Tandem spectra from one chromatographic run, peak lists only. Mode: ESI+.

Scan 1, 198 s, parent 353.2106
m/z | Intensität
81.068 | 9
86.097 | 8
89.063 | 9
116.075 | 13
121.040 | 6
121.104 | 9
134.099 | 18
139.051 | 84
159.095 | 4
161.130 | 5
173.136 | 4
195.115 | 8
197.127 | 4
219.145 | 6
229.195 | 9
241.201 | 4
267.172 | 10
275.204 | 7
287.155 | 4
289.219 | 6
307.147 | 6
321.152 | 4
335.149 | 5
335.204 | 5
337.209 | 4
351.185 | 9
351.216 | 17
353.209 | 100

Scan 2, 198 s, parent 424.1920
m/z | Intensität
86.097 | 3
116.073 | 5
124.078 | 14
128.109 | 3
134.065 | 5
138.093 | 4
180.104 | 100
181.106 | 8
245.154 | 4
263.150 | 4
279.178 | 4
287.204 | 3
291.125 | 4
298.099 | 3
303.174 | 95
304.176 | 10
307.115 | 3
311.224 | 4
321.176 | 3
333.215 | 4
359.129 | 7
366.269 | 7
371.244 | 3
378.141 | 5
405.188 | 3
407.220 | 4
422.247 | 5
422.291 | 5

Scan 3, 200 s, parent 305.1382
m/z | Intensität
86.096 | 4
91.057 | 8
95.089 | 4
113.065 | 6
120.080 | 12
122.060 | 4
124.078 | 7
126.092 | 4
134.102 | 5
135.106 | 4
159.099 | 7
162.795 | 4
171.117 | 4
172.101 | 4
180.103 | 85
181.108 | 19
183.119 | 4
185.097 | 3
186.134 | 4
197.127 | 4
202.171 | 3
225.155 | 4
243.114 | 4
245.135 | 4
264.143 | 3
303.146 | 5
303.172 | 13
305.139 | 100

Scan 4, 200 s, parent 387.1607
m/z | Intensität
124.077 | 3
126.091 | 2
180.104 | 100
181.107 | 9
303.172 | 20
304.175 | 3
305.189 | 32
306.189 | 6
385.133 | 2
385.170 | 3

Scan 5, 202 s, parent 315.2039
m/z | Intensität
107.088 | 16
121.102 | 12
126.092 | 37
144.096 | 10
149.061 | 9
157.106 | 10
159.119 | 12
163.111 | 12
168.140 | 41
177.091 | 23
186.151 | 45
194.120 | 16
194.157 | 22
195.158 | 14
212.168 | 33
229.164 | 9
237.162 | 89
238.162 | 20
253.207 | 16
255.135 | 9
255.172 | 100
267.174 | 36
268.180 | 13
296.154 | 10
299.172 | 11
299.199 | 27
313.183 | 15
315.205 | 53

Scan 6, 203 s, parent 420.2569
m/z | Intensität
83.089 | 8
85.030 | 22
120.080 | 8
124.078 | 13
144.105 | 8
148.077 | 7
161.063 | 8
178.093 | 8
180.106 | 50
193.098 | 12
194.110 | 13
213.121 | 9
247.147 | 10
249.165 | 12
255.163 | 11
269.189 | 7
287.143 | 16
293.149 | 7
294.159 | 13
303.171 | 64
304.169 | 8
327.134 | 18
402.193 | 18
403.218 | 7
417.938 | 8
418.187 | 8
418.239 | 51
420.259 | 100

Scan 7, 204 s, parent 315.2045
m/z | Intensität
126.094 | 5
143.087 | 4
168.140 | 41
169.141 | 5
177.094 | 5
177.129 | 6
186.153 | 16
194.157 | 19
195.161 | 6
211.146 | 5
212.168 | 12
213.173 | 6
220.129 | 4
229.156 | 11
237.163 | 83
238.165 | 14
255.174 | 100
256.171 | 17
259.117 | 4
267.176 | 9
268.172 | 4
269.189 | 4
279.144 | 4
297.187 | 6
298.173 | 4
298.186 | 4
299.209 | 4
315.203 | 41

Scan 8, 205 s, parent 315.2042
m/z | Intensität
83.084 | 7
109.103 | 6
126.095 | 8
147.122 | 11
168.141 | 40
169.140 | 12
173.098 | 17
177.093 | 7
186.154 | 18
192.141 | 7
194.155 | 20
212.169 | 28
229.160 | 29
237.162 | 86
238.165 | 22
255.174 | 100
256.177 | 20
263.126 | 7
267.174 | 7
269.188 | 10
281.136 | 9
282.162 | 7
285.119 | 8
295.168 | 10
296.153 | 11
299.207 | 20
313.171 | 8
315.206 | 67

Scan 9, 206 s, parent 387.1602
m/z | Intensität
89.045 | 5
119.089 | 5
120.084 | 5
133.090 | 5
145.056 | 5
155.091 | 5
162.100 | 5
180.104 | 100
181.108 | 6
185.093 | 6
195.117 | 5
230.144 | 7
242.102 | 5
243.150 | 6
245.126 | 11
246.113 | 5
269.190 | 6
273.128 | 6
286.105 | 10
305.191 | 21
333.207 | 6
347.195 | 5
356.266 | 7
369.209 | 6
375.131 | 7
384.706 | 6
385.190 | 12
385.231 | 14

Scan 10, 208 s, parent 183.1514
m/z | Intensität
86.088 | 3
113.948 | 3
124.996 | 8
133.991 | 5
138.099 | 4
143.976 | 4
145.118 | 4
148.075 | 4
152.059 | 3
156.105 | 5
156.139 | 100
157.144 | 15
159.118 | 25
159.969 | 9
161.973 | 3
165.074 | 3
167.024 | 5
167.109 | 4
173.088 | 6
177.982 | 4
183.153 | 98

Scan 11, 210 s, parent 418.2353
m/z | Intensität
138.053 | 11
159.151 | 5
182.105 | 5
193.096 | 6
199.156 | 5
205.099 | 6
260.182 | 5
268.090 | 5
269.165 | 6
283.111 | 7
293.150 | 5
293.191 | 6
294.158 | 17
297.105 | 6
303.177 | 6
318.178 | 5
321.184 | 13
322.189 | 6
354.209 | 7
356.146 | 5
357.193 | 7
384.253 | 5
385.234 | 7
403.253 | 5
416.172 | 8
416.221 | 9
416.271 | 35
418.233 | 100

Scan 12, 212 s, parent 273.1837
m/z | Intensität
133.104 | 5
134.992 | 3
149.014 | 3
150.138 | 5
161.130 | 3
168.141 | 36
169.146 | 4
177.093 | 5
181.162 | 4
186.150 | 14
191.115 | 4
194.155 | 15
201.143 | 4
212.165 | 10
221.149 | 3
227.179 | 5
228.099 | 3
233.082 | 3
237.162 | 100
238.166 | 19
241.121 | 4
245.129 | 3
254.175 | 3
255.111 | 3
255.174 | 74
256.175 | 11
261.115 | 3
273.185 | 77

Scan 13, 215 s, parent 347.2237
m/z | Intensität
81.069 | 9
93.073 | 10
131.087 | 11
133.103 | 13
145.100 | 10
147.117 | 22
151.078 | 12
157.103 | 24
159.119 | 24
160.120 | 9
173.133 | 14
207.119 | 12
235.135 | 12
253.196 | 19
255.210 | 15
265.196 | 21
283.172 | 9
283.210 | 15
301.218 | 28
311.205 | 42
312.205 | 17
327.241 | 10
328.181 | 10
329.170 | 11
329.215 | 100
330.212 | 42
331.214 | 11
345.188 | 20

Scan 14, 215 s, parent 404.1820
m/z | Intensität
93.070 | 9
116.072 | 10
121.103 | 10
133.103 | 13
175.052 | 6
202.127 | 13
207.143 | 6
229.157 | 14
230.116 | 14
243.115 | 7
250.171 | 6
269.193 | 7
273.122 | 7
289.085 | 10
290.098 | 7
348.182 | 8
351.179 | 6
369.243 | 9
371.258 | 12
384.233 | 7
385.237 | 6
386.170 | 15
386.237 | 6
387.261 | 7
389.217 | 11
389.278 | 20
402.247 | 11
404.180 | 100

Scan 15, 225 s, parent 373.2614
m/z | Intensität
86.098 | 10
131.085 | 14
144.083 | 31
145.085 | 6
145.105 | 12
159.121 | 8
161.109 | 16
167.163 | 8
173.141 | 7
212.025 | 6
213.159 | 12
219.178 | 7
227.143 | 11
253.198 | 9
255.178 | 6
256.177 | 9
269.191 | 7
274.194 | 15
275.202 | 11
336.240 | 7
337.216 | 7
353.250 | 25
354.253 | 15
356.240 | 9
357.231 | 9
371.208 | 12
371.261 | 92
373.261 | 100

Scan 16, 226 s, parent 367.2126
m/z | Intensität
147.121 | 9
157.106 | 28
159.119 | 19
168.093 | 10
180.100 | 14
183.156 | 9
197.133 | 12
237.167 | 11
253.192 | 12
254.205 | 12
255.178 | 11
267.089 | 10
271.210 | 12
283.213 | 14
285.185 | 11
315.186 | 11
322.210 | 11
329.176 | 12
329.208 | 20
330.216 | 13
347.227 | 22
349.206 | 21
351.241 | 9
365.100 | 12
365.135 | 9
365.197 | 24
365.241 | 18
367.211 | 100

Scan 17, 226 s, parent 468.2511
m/z | Intensität
86.097 | 4
156.074 | 4
164.120 | 3
173.135 | 5
197.109 | 4
197.128 | 5
223.123 | 4
225.144 | 7
234.142 | 4
253.166 | 5
270.144 | 10
271.144 | 10
271.207 | 3
283.147 | 6
285.164 | 25
343.165 | 19
344.175 | 100
345.177 | 20
352.225 | 9
353.253 | 5
354.259 | 4
371.263 | 7
372.266 | 6
407.288 | 4
465.289 | 5
466.217 | 4
466.282 | 6
468.251 | 82

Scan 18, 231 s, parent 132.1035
m/z | Intensität
86.096 | 100
87.100 | 13
115.964 | 3
132.104 | 84

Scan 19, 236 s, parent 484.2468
m/z | Intensität
175.117 | 7
188.111 | 6
202.140 | 8
203.051 | 11
213.134 | 7
261.136 | 7
269.134 | 7
286.129 | 7
289.143 | 6
289.182 | 8
299.139 | 8
303.198 | 6
338.259 | 9
341.156 | 8
359.163 | 100
360.164 | 22
361.166 | 9
431.317 | 7
443.271 | 7
447.226 | 7
447.312 | 8
449.335 | 7
466.287 | 7
481.233 | 7
481.278 | 19
482.223 | 15
482.282 | 14
484.246 | 59

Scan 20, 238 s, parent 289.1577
m/z | Intensität
107.085 | 6
116.042 | 7
116.985 | 6
120.092 | 5
127.039 | 8
128.145 | 5
143.074 | 5
146.057 | 13
149.012 | 5
159.068 | 7
166.083 | 7
170.062 | 7
173.135 | 5
186.077 | 12
190.049 | 5
204.095 | 6
210.081 | 6
228.138 | 18
229.139 | 43
230.139 | 14
244.147 | 7
244.171 | 5
248.120 | 5
261.169 | 8
268.088 | 6
282.082 | 6
287.150 | 6
289.160 | 100

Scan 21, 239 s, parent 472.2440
m/z | Intensität
93.069 | 5
95.088 | 4
124.051 | 4
124.077 | 7
165.094 | 5
166.080 | 4
168.068 | 12
180.105 | 100
181.110 | 12
217.112 | 4
241.110 | 4
275.097 | 5
295.227 | 6
296.159 | 4
303.173 | 47
304.170 | 6
347.162 | 40
348.167 | 4
369.196 | 7
408.240 | 9
431.151 | 5
433.159 | 6
449.158 | 4
451.167 | 18
452.175 | 5
452.202 | 5
469.266 | 5
472.245 | 77

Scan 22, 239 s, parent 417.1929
m/z | Intensität
110.110 | 16
133.101 | 16
138.092 | 22
173.132 | 20
180.105 | 100
189.038 | 16
195.100 | 22
230.126 | 17
259.153 | 17
281.814 | 19
285.156 | 19
292.116 | 18
294.140 | 18
305.196 | 51
317.215 | 17
319.224 | 93
320.235 | 36
335.224 | 58
360.252 | 17
363.220 | 18
381.193 | 22
381.260 | 15
399.176 | 27
401.266 | 25
403.240 | 17
415.222 | 26
415.254 | 17
417.193 | 55

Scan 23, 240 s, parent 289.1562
m/z | Intensität
84.078 | 13
111.044 | 15
128.110 | 15
132.104 | 22
143.078 | 12
166.090 | 28
168.085 | 25
179.118 | 18
184.077 | 27
204.105 | 14
207.259 | 16
225.114 | 17
228.153 | 13
229.139 | 29
230.138 | 15
239.125 | 17
243.159 | 12
244.147 | 17
245.160 | 17
247.161 | 15
252.190 | 14
259.142 | 15
269.117 | 13
272.199 | 13
279.118 | 14
280.131 | 12
286.161 | 17
289.157 | 100

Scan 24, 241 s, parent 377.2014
m/z | Intensität
99.083 | 100
123.083 | 18
131.086 | 25
145.107 | 45
161.135 | 26
171.115 | 25
173.096 | 23
179.148 | 31
191.120 | 24
197.130 | 37
200.149 | 22
209.128 | 19
219.142 | 33
219.180 | 20
238.068 | 20
246.150 | 19
277.216 | 80
281.186 | 19
295.228 | 93
323.243 | 20
341.249 | 24
357.199 | 19
357.237 | 39
357.273 | 19
359.201 | 20
361.246 | 31
375.178 | 29
375.226 | 19

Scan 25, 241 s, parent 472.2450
m/z | Intensität
120.081 | 10
126.130 | 9
150.056 | 10
162.090 | 9
164.112 | 8
168.065 | 11
169.967 | 8
180.103 | 100
195.141 | 10
218.056 | 8
236.104 | 9
259.118 | 10
277.220 | 14
303.177 | 26
345.142 | 21
347.161 | 29
348.156 | 12
351.185 | 19
369.200 | 11
387.210 | 13
449.147 | 9
451.170 | 50
452.173 | 8
453.266 | 8
454.307 | 9
470.230 | 12
470.280 | 14
472.244 | 50

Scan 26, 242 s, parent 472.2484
m/z | Intensität
118.075 | 7
120.080 | 9
133.105 | 10
162.093 | 6
168.068 | 8
169.067 | 5
180.103 | 100
181.108 | 9
229.083 | 10
245.105 | 6
248.089 | 6
271.126 | 6
277.219 | 7
303.175 | 51
304.178 | 19
305.185 | 9
333.172 | 6
345.131 | 8
347.163 | 47
348.162 | 16
358.186 | 5
401.242 | 6
447.182 | 5
451.169 | 47
452.172 | 7
469.310 | 7
470.232 | 12
472.247 | 88

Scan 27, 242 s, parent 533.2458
m/z | Intensität
84.081 | 11
116.074 | 12
169.106 | 11
174.061 | 18
185.096 | 12
185.136 | 15
193.125 | 11
217.136 | 59
263.143 | 14
271.116 | 35
355.262 | 13
360.190 | 40
361.197 | 12
390.185 | 28
392.220 | 14
418.181 | 100
419.194 | 25
436.236 | 21
480.278 | 49
489.267 | 12
494.299 | 19
498.292 | 13
512.312 | 13
513.271 | 16
530.327 | 12
531.276 | 18
531.307 | 18
531.346 | 11

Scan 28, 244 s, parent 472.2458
m/z | Intensität
124.077 | 5
168.066 | 6
179.144 | 2
180.104 | 100
181.106 | 7
182.109 | 2
298.159 | 3
303.175 | 21
304.174 | 10
345.149 | 8
347.162 | 37
348.166 | 5
433.158 | 3
451.174 | 8
470.223 | 2
470.297 | 2
472.246 | 63

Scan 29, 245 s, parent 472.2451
m/z | Intensität
120.082 | 3
124.044 | 5
138.093 | 4
162.096 | 4
168.065 | 6
180.104 | 100
181.107 | 10
183.145 | 3
295.230 | 4
303.173 | 28
304.174 | 3
324.146 | 3
327.903 | 3
329.197 | 3
345.146 | 6
347.163 | 35
348.168 | 8
351.185 | 7
370.201 | 3
433.159 | 4
437.220 | 3
451.169 | 13
452.170 | 3
452.278 | 3
453.165 | 5
457.321 | 3
470.227 | 5
472.248 | 58

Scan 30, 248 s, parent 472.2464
m/z | Intensität
115.050 | 6
120.084 | 9
124.076 | 9
159.119 | 6
161.136 | 6
162.098 | 7
165.072 | 5
168.068 | 8
180.104 | 100
181.109 | 18
247.082 | 7
303.174 | 21
304.175 | 7
325.158 | 10
331.203 | 8
335.190 | 5
347.168 | 35
351.189 | 17
352.197 | 6
390.223 | 6
433.158 | 7
434.155 | 5
451.170 | 42
454.227 | 7
469.267 | 8
470.201 | 8
470.288 | 5
472.246 | 59

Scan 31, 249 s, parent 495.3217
m/z | Intensität
116.072 | 10
126.091 | 10
139.052 | 9
142.092 | 9
184.072 | 11
205.063 | 9
213.126 | 100
214.130 | 35
222.079 | 12
224.113 | 9
268.179 | 8
289.223 | 9
295.226 | 10
330.208 | 10
353.161 | 12
368.139 | 9
382.270 | 9
387.706 | 9
430.220 | 20
451.168 | 10
476.200 | 13
477.300 | 14
479.224 | 10
492.260 | 12
492.323 | 11
493.231 | 16
493.285 | 15
493.325 | 12

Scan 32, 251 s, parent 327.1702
m/z | Intensität
99.082 | 2
107.089 | 2
119.086 | 2
133.033 | 2
137.098 | 2
144.083 | 2
146.061 | 4
154.108 | 2
169.113 | 2
179.109 | 3
202.085 | 14
203.089 | 3
221.091 | 2
233.033 | 2
235.122 | 2
240.035 | 2
261.200 | 2
264.173 | 2
269.038 | 2
281.178 | 2
289.183 | 2
291.198 | 4
293.221 | 2
304.088 | 2
309.278 | 2
325.200 | 3
325.651 | 3
327.169 | 100

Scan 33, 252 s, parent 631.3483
m/z | Intensität
104.050 | 3
120.084 | 2
152.113 | 3
180.103 | 12
181.108 | 5
182.092 | 2
201.146 | 3
202.089 | 7
213.127 | 4
215.122 | 3
250.081 | 2
255.121 | 2
299.107 | 3
303.175 | 6
327.125 | 4
327.171 | 100
328.178 | 17
343.144 | 2
378.189 | 2
400.136 | 3
452.280 | 2
469.262 | 3
550.228 | 3
568.646 | 2
614.245 | 2
628.338 | 5
629.295 | 5
629.354 | 8

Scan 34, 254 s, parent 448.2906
m/z | Intensität
81.069 | 6
85.028 | 13
144.103 | 5
172.127 | 5
173.130 | 5
199.154 | 6
205.134 | 6
209.123 | 6
223.128 | 6
229.143 | 5
241.184 | 7
252.187 | 6
253.196 | 9
283.192 | 16
285.184 | 7
287.204 | 6
304.177 | 7
351.172 | 6
353.255 | 7
357.232 | 6
371.268 | 8
393.273 | 6
431.310 | 6
445.263 | 13
446.208 | 6
446.261 | 13
446.310 | 11
448.292 | 100

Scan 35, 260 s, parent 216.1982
m/z | Intensität
83.085 | 12
84.085 | 8
95.089 | 15
97.066 | 10
97.099 | 18
100.075 | 9
107.084 | 16
111.083 | 7
121.102 | 9
163.152 | 8
164.152 | 10
173.915 | 7
178.981 | 6
181.037 | 10
181.145 | 7
181.159 | 8
185.036 | 8
192.171 | 7
193.140 | 11
198.187 | 11
199.171 | 9
200.178 | 10
213.077 | 11
216.200 | 100

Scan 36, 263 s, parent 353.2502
m/z | Intensität
123.081 | 23
144.088 | 18
157.104 | 15
159.126 | 30
169.106 | 24
176.147 | 13
187.147 | 15
189.101 | 15
190.103 | 14
192.144 | 13
206.090 | 13
207.005 | 17
213.164 | 13
224.095 | 12
255.144 | 16
257.199 | 26
269.192 | 15
287.212 | 32
293.214 | 20
299.204 | 17
301.228 | 20
309.130 | 14
333.211 | 13
335.225 | 20
336.223 | 20
351.222 | 68
351.259 | 17
353.252 | 100

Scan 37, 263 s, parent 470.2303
m/z | Intensität
138.057 | 6
139.051 | 5
157.097 | 3
180.110 | 4
193.083 | 4
213.100 | 5
267.112 | 5
272.099 | 5
345.147 | 100
346.146 | 11
347.152 | 4
351.186 | 3
354.252 | 5
380.238 | 4
387.256 | 3
415.330 | 5
425.241 | 4
429.261 | 11
431.320 | 4
435.246 | 4
447.268 | 6
452.213 | 4
454.224 | 3
455.228 | 4
457.236 | 3
467.265 | 16
468.248 | 7
470.232 | 44

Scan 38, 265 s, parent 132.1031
m/z | Intensität
86.096 | 68
87.102 | 6
90.021 | 13
113.963 | 5
132.104 | 100

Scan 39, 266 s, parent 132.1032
m/z | Intensität
86.096 | 100
87.100 | 5
113.967 | 12
132.104 | 100

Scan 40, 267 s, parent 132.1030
m/z | Intensität
86.096 | 63
113.963 | 4
132.104 | 100

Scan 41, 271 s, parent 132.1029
m/z | Intensität
86.096 | 100
87.101 | 4
113.964 | 4
132.104 | 81

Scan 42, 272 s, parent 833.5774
m/z | Intensität
171.115 | 4
173.134 | 5
175.114 | 4
211.149 | 5
252.191 | 4
253.198 | 6
270.199 | 4
271.171 | 7
271.207 | 5
295.224 | 6
335.239 | 21
336.237 | 5
351.228 | 4
353.250 | 73
354.250 | 20
355.266 | 16
371.259 | 100
372.263 | 24
373.274 | 13
387.253 | 12
389.271 | 66
390.271 | 14
405.268 | 10
406.268 | 7
407.282 | 25
408.281 | 7
425.290 | 10
833.578 | 13

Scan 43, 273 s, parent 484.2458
m/z | Intensität
159.116 | 4
166.088 | 8
180.105 | 12
198.121 | 5
212.134 | 4
237.158 | 6
271.147 | 10
272.151 | 6
303.169 | 8
331.168 | 14
333.227 | 5
351.233 | 11
359.162 | 100
360.165 | 20
369.244 | 53
370.249 | 14
371.247 | 5
372.261 | 4
387.260 | 4
445.243 | 4
447.269 | 9
463.239 | 5
464.288 | 7
481.331 | 9
482.224 | 16
482.286 | 6
482.341 | 5
484.245 | 49

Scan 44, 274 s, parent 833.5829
m/z | Intensität
157.105 | 7
211.147 | 10
252.190 | 5
271.175 | 7
277.221 | 4
295.226 | 5
297.189 | 5
335.240 | 13
351.233 | 7
353.249 | 63
354.258 | 12
355.260 | 7
369.246 | 5
371.262 | 100
372.264 | 18
373.270 | 8
387.262 | 9
389.271 | 73
390.274 | 9
405.259 | 10
407.201 | 4
407.248 | 6
407.279 | 16
425.289 | 10
427.262 | 5
429.270 | 4
506.236 | 6
833.572 | 15

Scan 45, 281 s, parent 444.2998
m/z | Intensität
85.026 | 8
116.074 | 8
133.102 | 16
145.104 | 9
157.107 | 8
173.135 | 14
183.121 | 8
211.110 | 11
255.159 | 8
271.211 | 9
273.222 | 8
275.169 | 15
311.205 | 10
335.245 | 12
337.214 | 13
354.254 | 11
371.260 | 22
388.230 | 13
389.272 | 13
390.267 | 9
406.276 | 10
425.289 | 11
427.252 | 8
427.287 | 12
429.300 | 23
442.234 | 9
442.266 | 14
444.297 | 100

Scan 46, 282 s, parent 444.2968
m/z | Intensität
81.071 | 8
107.084 | 9
121.100 | 9
131.089 | 8
142.026 | 8
147.115 | 9
159.116 | 14
182.119 | 8
183.122 | 15
209.139 | 21
237.168 | 9
243.087 | 8
258.164 | 8
269.194 | 8
273.228 | 13
275.161 | 10
291.192 | 8
353.249 | 16
371.263 | 29
389.268 | 33
408.281 | 8
411.293 | 11
412.246 | 9
425.293 | 8
427.238 | 9
429.303 | 13
442.250 | 15
444.300 | 100

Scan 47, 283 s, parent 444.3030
m/z | Intensität
145.103 | 31
149.060 | 34
149.143 | 31
159.117 | 39
161.097 | 37
171.124 | 33
177.165 | 40
179.102 | 30
180.110 | 29
182.118 | 35
187.148 | 40
205.158 | 29
223.174 | 37
249.078 | 35
250.051 | 30
289.217 | 30
335.239 | 49
353.250 | 70
371.261 | 87
389.277 | 100
390.280 | 47
391.252 | 30
407.279 | 54
427.281 | 59
429.312 | 47
442.240 | 31
442.267 | 30
442.297 | 41

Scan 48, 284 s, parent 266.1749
m/z | Intensität
133.047 | 10
135.116 | 11
142.045 | 9
153.071 | 12
164.986 | 11
168.203 | 9
175.070 | 9
192.131 | 9
201.170 | 13
205.156 | 12
206.113 | 17
207.148 | 10
215.125 | 27
217.082 | 11
221.094 | 9
223.116 | 12
224.124 | 54
227.096 | 10
228.100 | 15
233.122 | 19
236.139 | 13
244.138 | 23
245.092 | 10
249.188 | 11
251.146 | 10
253.134 | 12
257.119 | 10
266.177 | 100

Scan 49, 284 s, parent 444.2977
m/z | Intensität
85.066 | 6
131.086 | 6
132.105 | 7
133.103 | 8
154.087 | 6
161.112 | 7
173.096 | 13
174.137 | 6
182.117 | 7
216.170 | 6
223.151 | 9
223.176 | 12
239.190 | 7
251.126 | 6
257.152 | 6
289.224 | 8
344.170 | 6
353.249 | 14
371.264 | 34
389.265 | 15
390.272 | 8
407.282 | 16
411.289 | 8
425.296 | 15
427.286 | 20
429.301 | 8
442.291 | 11
444.299 | 100

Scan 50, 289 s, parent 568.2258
m/z | Intensität
145.100 | 4
213.125 | 4
303.172 | 4
305.204 | 4
337.251 | 6
393.215 | 22
394.216 | 9
411.221 | 39
412.225 | 13
429.233 | 23
430.238 | 5
447.247 | 26
465.274 | 4
469.293 | 6
471.285 | 5
487.307 | 8
509.201 | 9
524.333 | 4
527.199 | 45
528.203 | 15
529.207 | 8
534.325 | 4
545.210 | 100
546.213 | 20
547.206 | 6
549.340 | 5
565.353 | 7
566.359 | 7

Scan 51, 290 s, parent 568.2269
m/z | Intensität
147.118 | 8
180.103 | 8
323.123 | 7
355.265 | 9
393.212 | 22
411.225 | 52
412.226 | 26
429.232 | 30
445.227 | 10
447.241 | 48
449.246 | 10
465.260 | 15
469.294 | 29
470.267 | 9
487.302 | 23
509.188 | 14
523.831 | 8
527.196 | 84
528.204 | 33
529.203 | 11
545.213 | 100
546.214 | 29
547.211 | 21
565.291 | 10
565.364 | 17
566.218 | 8
566.323 | 9
566.383 | 7

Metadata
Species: Mus musculus
Mass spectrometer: maXis
Preparation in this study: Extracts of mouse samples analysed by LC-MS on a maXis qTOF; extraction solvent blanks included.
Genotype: Cd8a knockout
Model: MUP-uPA
Dataset: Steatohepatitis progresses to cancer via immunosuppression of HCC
